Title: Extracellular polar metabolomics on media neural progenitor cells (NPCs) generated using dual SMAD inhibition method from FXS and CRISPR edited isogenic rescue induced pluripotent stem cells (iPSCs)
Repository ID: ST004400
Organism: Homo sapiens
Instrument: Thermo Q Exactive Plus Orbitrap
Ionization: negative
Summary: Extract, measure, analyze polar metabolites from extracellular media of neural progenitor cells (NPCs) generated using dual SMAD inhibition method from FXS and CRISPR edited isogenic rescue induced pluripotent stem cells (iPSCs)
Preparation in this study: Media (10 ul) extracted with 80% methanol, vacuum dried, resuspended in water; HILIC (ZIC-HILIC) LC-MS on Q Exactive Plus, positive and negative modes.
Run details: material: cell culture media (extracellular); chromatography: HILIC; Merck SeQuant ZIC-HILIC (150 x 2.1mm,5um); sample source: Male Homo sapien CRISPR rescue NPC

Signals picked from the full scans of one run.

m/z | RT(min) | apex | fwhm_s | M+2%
176.082 | 14.49 | 6.8e4 | 10 | -
155.035 | 14.49 | 6.8e4 | 6 | -
153.030 | 14.49 | 6.5e4 | 29 | -
117.045 | 14.49 | 6.4e4 | 7 | -
218.068 | 14.49 | 5.9e4 | 12 | -
136.014 | 14.49 | 5.8e4 | 6 | -
188.093 | 14.49 | 5.8e4 | 10 | -
180.077 | 14.49 | 5.6e4 | 12 | -
172.965 | 14.51 | 1.0e5 | 7 | -
175.954 | 14.56 | 7.0e4 | 103 | -
172.951 | 14.58 | 1.1e5 | 20 | -
153.055 | 14.58 | 5.8e4 | 16 | -
147.030 | 14.61 | 5.6e4 | 6 | -
172.965 | 14.63 | 8.6e4 | 6 | -
155.045 | 14.73 | 5.9e4 | 13 | -
133.051 | 14.75 | 3.8e5 | 17 | -
74.992 | 14.75 | 1.7e5 | 16 | -
146.054 | 14.75 | 8.1e4 | 33 | -
217.073 | 14.75 | 6.5e4 | 14 | -
142.040 | 14.75 | 6.5e4 | 12 | -
117.045 | 14.75 | 6.4e4 | 10 | -
96.959 | 14.75 | 5.8e4 | 49 | -
203.093 | 14.75 | 5.8e4 | 12 | -
131.081 | 14.78 | 5.8e4 | 9 | -
218.068 | 14.78 | 5.8e4 | 17 | -
193.090 | 14.80 | 6.2e4 | 52 | -
172.951 | 14.82 | 1.0e5 | 19 | -
135.011 | 14.82 | 7.5e4 | 137 | -
133.050 | 14.85 | 3.0e5 | 9 | -
135.970 | 14.85 | 5.8e4 | 17 | -
109.941 | 14.87 | 7.5e4 | 132 | -
485.135 | 14.88 | 7.4e4 | 176 | -
137.939 | 14.90 | 3.3e5 | 166 | -
133.051 | 14.95 | 4.3e5 | 6 | -
94.003 | 14.95 | 2.1e5 | 9 | -
147.030 | 14.95 | 1.2e5 | 12 | -
104.024 | 14.95 | 8.6e4 | 7 | -
84.019 | 14.95 | 7.3e4 | 9 | -
100.003 | 14.95 | 6.7e4 | 39 | -
149.054 | 14.95 | 5.6e4 | 10 | -
133.050 | 14.99 | 3.7e5 | 13 | -
94.976 | 14.99 | 1.1e5 | 6 | -
119.060 | 14.99 | 9.3e4 | 35 | -
126.030 | 14.99 | 5.9e4 | 9 | -
94.982 | 15.02 | 1.4e5 | 13 | -
191.093 | 15.02 | 9.5e4 | 33 | -
76.003 | 15.02 | 8.8e4 | 14 | -
203.093 | 15.02 | 8.8e4 | 14 | -
151.061 | 15.02 | 8.6e4 | 33 | -
126.019 | 15.02 | 6.6e4 | 75 | -
176.082 | 15.02 | 6.4e4 | 12 | -
155.045 | 15.02 | 6.4e4 | 7 | -
172.965 | 15.04 | 8.9e4 | 6 | -
170.081 | 15.09 | 5.7e4 | 55 | -
133.051 | 15.14 | 3.4e5 | 14 | -
74.992 | 15.19 | 1.8e5 | 35 | -
172.950 | 15.26 | 9.3e4 | 17 | -
103.002 | 15.26 | 6.7e4 | 49 | -
76.003 | 15.28 | 9.7e4 | 14 | -
172.051 | 15.28 | 7.3e4 | 36 | -
104.024 | 15.28 | 6.9e4 | 7 | -
218.068 | 15.28 | 6.3e4 | 10 | -
93.000 | 15.28 | 5.8e4 | 26 | -
96.044 | 15.31 | 6.2e4 | 87 | -
200.093 | 15.33 | 1.0e5 | 20 | -
142.040 | 15.33 | 7.0e4 | 29 | -
213.078 | 15.33 | 6.2e4 | 38 | -
176.082 | 15.33 | 6.1e4 | 16 | -
212.057 | 15.33 | 5.8e4 | 10 | -
220.084 | 15.33 | 5.7e4 | 7 | -
133.051 | 15.36 | 3.9e5 | 7 | -
89.013 | 15.36 | 9.3e4 | 27 | -
217.073 | 15.36 | 8.2e4 | 32 | -
199.073 | 15.36 | 6.0e4 | 30 | -
115.050 | 15.38 | 6.3e4 | 23 | -
84.019 | 15.38 | 5.9e4 | 22 | -
114.027 | 15.40 | 6.2e4 | 22 | -
213.185 | 15.43 | 5.9e4 | 9 | -
133.050 | 15.45 | 2.7e5 | 6 | -
115.029 | 15.52 | 6.0e4 | 7 | -
163.050 | 15.52 | 5.9e4 | 35 | -
133.051 | 15.55 | 4.2e5 | 10 | -
153.030 | 15.55 | 8.1e4 | 35 | -
199.073 | 15.55 | 7.4e4 | 9 | -
118.003 | 15.55 | 6.6e4 | 7 | -
150.055 | 15.55 | 6.2e4 | 35 | -
127.014 | 15.55 | 6.1e4 | 7 | -
189.041 | 15.55 | 5.9e4 | 9 | -
622.825 | 15.55 | 8.3e4 | 123 | -
137.046 | 15.57 | 9.6e4 | 19 | -
177.041 | 15.57 | 9.4e4 | 62 | -
123.030 | 15.57 | 8.9e4 | 14 | -
176.082 | 15.57 | 7.3e4 | 12 | -
126.030 | 15.57 | 6.9e4 | 7 | -
118.050 | 15.57 | 6.4e4 | 36 | -
172.964 | 15.57 | 6.2e4 | 6 | -
94.040 | 15.57 | 6.1e4 | 12 | -
188.093 | 15.57 | 5.8e4 | 19 | -
115.014 | 15.60 | 6.9e4 | 14 | -
164.071 | 15.60 | 6.3e4 | 96 | -
182.056 | 15.60 | 6.0e4 | 10 | -
104.024 | 15.62 | 9.3e4 | 45 | -
165.040 | 15.67 | 8.6e4 | 38 | -
149.054 | 15.67 | 7.8e4 | 12 | -
254.884 | 15.67 | 6.5e4 | 136 | -
499.150 | 15.69 | 6.7e4 | 179 | -
170.046 | 15.69 | 6.6e4 | 25 | -
165.066 | 15.69 | 6.2e4 | 32 | -
467.869 | 15.72 | 8.6e4 | 133 | -
487.877 | 15.72 | 6.8e4 | 123 | -
114.935 | 15.74 | 1.1e5 | 71 | -
132.037 | 15.77 | 6.5e4 | 54 | -
545.847 | 15.77 | 6.4e4 | 129 | -
172.951 | 15.81 | 8.6e4 | 13 | -
641.835 | 15.82 | 5.7e4 | 138 | -
94.976 | 15.84 | 1.2e5 | 9 | -
563.858 | 15.89 | 1.7e5 | 120 | -
152.071 | 15.91 | 5.8e4 | 94 | -
133.051 | 15.93 | 4.7e5 | 17 | -
147.030 | 15.93 | 1.6e5 | 23 | -
640.836 | 15.93 | 1.5e5 | 126 | -
212.057 | 15.93 | 7.5e4 | 9 | -
118.004 | 15.93 | 7.2e4 | 17 | -
176.082 | 15.93 | 6.7e4 | 25 | -
93.000 | 15.93 | 6.5e4 | 25 | -
72.008 | 15.93 | 6.4e4 | 59 | -
107.933 | 15.93 | 6.3e4 | 54 | -
199.073 | 15.96 | 8.2e4 | 29 | -
218.068 | 15.96 | 6.7e4 | 56 | -
115.029 | 15.96 | 6.0e4 | 9 | -
155.036 | 15.96 | 5.9e4 | 9 | -
564.855 | 15.98 | 1.3e5 | 123 | -
212.094 | 15.98 | 8.6e4 | 33 | -
189.041 | 15.98 | 5.9e4 | 25 | -
94.040 | 16.01 | 7.8e4 | 17 | -
172.965 | 16.01 | 6.7e4 | 6 | -
141.029 | 16.03 | 6.7e4 | 46 | -
135.011 | 16.03 | 6.4e4 | 35 | -
562.858 | 16.06 | 5.4e5 | 128 | -
466.870 | 16.06 | 3.2e5 | 139 | -
544.848 | 16.06 | 1.8e5 | 152 | -
79.029 | 16.06 | 8.0e4 | 25 | -
158.071 | 16.06 | 8.0e4 | 84 | -
123.030 | 16.06 | 7.8e4 | 29 | -
149.054 | 16.06 | 6.3e4 | 32 | -
150.041 | 16.06 | 6.1e4 | 23 | -
207.088 | 16.06 | 5.8e4 | 14 | -
468.867 | 16.06 | 5.6e4 | 152 | -
76.003 | 16.08 | 1.1e5 | 20 | -
151.061 | 16.08 | 1.1e5 | 29 | -
180.077 | 16.08 | 7.6e4 | 51 | -
126.030 | 16.08 | 7.2e4 | 30 | -
115.014 | 16.08 | 7.1e4 | 22 | -
165.066 | 16.08 | 7.0e4 | 42 | -
109.941 | 16.08 | 5.9e4 | 25 | -
115.050 | 16.15 | 7.1e4 | 41 | -
94.040 | 16.15 | 6.8e4 | 9 | -
165.018 | 16.15 | 6.2e4 | 27 | -
95.060 | 16.15 | 5.8e4 | 22 | -
94.983 | 16.20 | 1.2e5 | 7 | -
156.951 | 16.20 | 5.6e4 | 25 | -
133.051 | 16.22 | 4.6e5 | 7 | -
172.051 | 16.22 | 9.9e4 | 49 | -
192.077 | 16.22 | 5.9e4 | 27 | -
189.041 | 16.22 | 5.8e4 | 12 | -
163.050 | 16.22 | 5.7e4 | 10 | -
150.055 | 16.27 | 5.8e4 | 12 | -
172.965 | 16.32 | 6.3e4 | 7 | -
94.983 | 16.37 | 9.5e4 | 4 | -
168.041 | 16.37 | 5.9e4 | 6 | -
123.038 | 16.37 | 5.8e4 | 6 | -
